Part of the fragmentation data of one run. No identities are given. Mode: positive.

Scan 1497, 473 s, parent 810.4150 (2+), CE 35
#m/z;int
666.052;12
680.013;47
681.033;9
722.634;10
736.558;100
737.566;15
787.741;8
801.742;15
1164.433;17
1165.494;12

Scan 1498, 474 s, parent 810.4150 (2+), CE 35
#m/z;int
666.047;20
679.817;44
680.506;50
722.684;21
736.295;100
736.917;79
737.643;40
801.790;44
1164.487;29
1165.467;21

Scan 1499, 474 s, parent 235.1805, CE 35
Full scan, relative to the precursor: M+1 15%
#m/z;int
86.082;100
87.065;61
166.051;10
218.164;5

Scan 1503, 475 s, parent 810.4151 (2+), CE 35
#m/z;int
666.152;24
680.194;76
722.383;12
723.281;13
736.262;87
737.093;100
787.852;12
802.052;18
1164.422;29
1165.489;16

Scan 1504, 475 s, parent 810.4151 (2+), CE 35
#m/z;int
665.831;12
679.756;43
680.586;46
722.637;23
736.395;100
737.038;82
788.162;25
801.748;43
1164.383;30
1165.487;21

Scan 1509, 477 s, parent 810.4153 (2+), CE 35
#m/z;int
665.878;8
679.884;31
680.596;26
723.061;8
736.606;100
737.575;15
788.014;15
801.859;14
1164.444;19
1165.467;11

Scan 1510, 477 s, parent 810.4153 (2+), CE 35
#m/z;int
665.960;15
679.778;39
680.401;30
722.550;15
736.274;79
737.076;100
788.022;21
802.053;39
1164.421;24
1165.367;17

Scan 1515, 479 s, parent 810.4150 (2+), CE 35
#m/z;int
666.025;13
679.878;36
680.543;25
722.672;14
736.571;100
737.544;19
788.104;16
802.049;12
1164.510;19
1165.488;9

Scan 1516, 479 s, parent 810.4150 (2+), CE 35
#m/z;int
666.556;9
680.017;50
681.036;11
722.596;15
736.566;100
737.504;22
788.066;17
801.784;26
1164.380;21
1165.510;11

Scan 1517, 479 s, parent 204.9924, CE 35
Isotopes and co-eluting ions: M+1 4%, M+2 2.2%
#m/z;int
159.015;60
176.899;100
186.066;4
187.021;10

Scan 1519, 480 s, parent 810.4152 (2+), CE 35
#m/z;int
665.914;13
680.204;85
722.674;24
736.348;89
736.990;100
787.932;20
801.798;20
1065.384;14
1164.486;31
1165.482;20

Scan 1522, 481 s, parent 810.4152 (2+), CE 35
#m/z;int
666.066;16
679.824;48
680.548;38
722.658;18
736.316;88
737.094;100
787.904;16
801.778;38
1164.394;26
1165.464;17

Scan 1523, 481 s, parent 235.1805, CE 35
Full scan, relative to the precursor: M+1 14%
#m/z;int
86.052;100
87.078;60
166.181;12
218.046;4

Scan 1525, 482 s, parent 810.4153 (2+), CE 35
#m/z;int
666.044;14
680.002;48
680.984;13
722.666;13
736.605;100
737.608;17
788.069;16
801.691;12
1164.495;22
1165.466;12

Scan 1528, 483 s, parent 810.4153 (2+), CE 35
#m/z;int
666.036;11
680.035;49
681.056;9
723.099;10
736.573;100
737.631;16
788.067;15
801.795;25
1164.481;17
1165.516;11

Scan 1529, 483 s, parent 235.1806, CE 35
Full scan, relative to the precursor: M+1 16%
#m/z;int
86.062;100
87.022;53
166.095;12

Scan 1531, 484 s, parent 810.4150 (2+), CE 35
#m/z;int
666.011;20
680.069;72
681.095;18
736.398;100
737.016;78
788.072;18
801.724;22
1065.486;13
1164.434;27
1165.523;17

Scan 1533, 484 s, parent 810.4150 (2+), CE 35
#m/z;int
679.824;39
680.518;43
722.631;20
736.344;87
737.114;100
787.781;13
788.545;16
801.772;38
1164.518;27
1165.488;15

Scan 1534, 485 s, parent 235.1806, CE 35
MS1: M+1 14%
#m/z;int
86.070;100

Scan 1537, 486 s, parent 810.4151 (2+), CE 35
#m/z;int
679.836;39
680.488;44
722.627;20
736.297;81
737.080;100
787.851;16
788.538;14
802.039;14
1164.419;28
1165.437;16

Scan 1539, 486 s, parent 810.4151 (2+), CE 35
#m/z;int
666.021;20
679.859;53
680.584;41
722.598;21
736.396;100
737.047;93
787.955;24
801.811;41
1164.485;33
1165.526;19

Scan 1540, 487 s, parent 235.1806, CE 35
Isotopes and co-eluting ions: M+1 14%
#m/z;int
86.044;100
87.059;6

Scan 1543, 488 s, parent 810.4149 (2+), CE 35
#m/z;int
666.525;14
679.837;45
680.517;53
722.560;21
736.303;100
737.019;96
788.482;14
801.814;23
1164.422;29
1165.467;19

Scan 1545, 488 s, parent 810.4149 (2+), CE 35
#m/z;int
666.011;13
679.811;27
680.569;31
722.599;12
736.515;100
737.520;25
788.519;10
801.725;29
1164.431;18
1165.531;12

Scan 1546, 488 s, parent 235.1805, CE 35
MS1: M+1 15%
#m/z;int
86.042;100
87.038;6

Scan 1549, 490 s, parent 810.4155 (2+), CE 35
#m/z;int
665.880;14
679.858;57
680.554;41
722.588;22
736.299;95
737.042;100
788.123;26
801.868;25
1164.490;32
1165.460;20

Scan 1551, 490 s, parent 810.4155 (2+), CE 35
#m/z;int
666.068;20
680.064;73
681.121;17
736.316;76
737.055;100
787.822;15
788.622;13
801.917;46
1164.410;28
1165.423;20

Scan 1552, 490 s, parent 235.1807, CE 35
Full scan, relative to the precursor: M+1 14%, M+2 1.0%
#m/z;int
86.044;100

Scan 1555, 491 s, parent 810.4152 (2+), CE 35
#m/z;int
666.062;20
680.094;81
681.076;20
723.089;14
736.304;90
737.044;100
788.022;26
801.853;23
1164.537;29
1165.548;17

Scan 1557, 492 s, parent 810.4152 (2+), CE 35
#m/z;int
679.809;25
680.501;31
722.653;11
736.574;100
737.571;24
788.098;16
801.753;26
1065.416;9
1164.427;18
1165.525;11

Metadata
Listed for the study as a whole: Jatropha curcas, blank sample
Mass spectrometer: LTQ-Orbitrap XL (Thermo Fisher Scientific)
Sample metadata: organism: Jatropha curcas; tissue: fruit; dev stage: stage 4; isolate: KDRI2022_SE15_JC0004
Title: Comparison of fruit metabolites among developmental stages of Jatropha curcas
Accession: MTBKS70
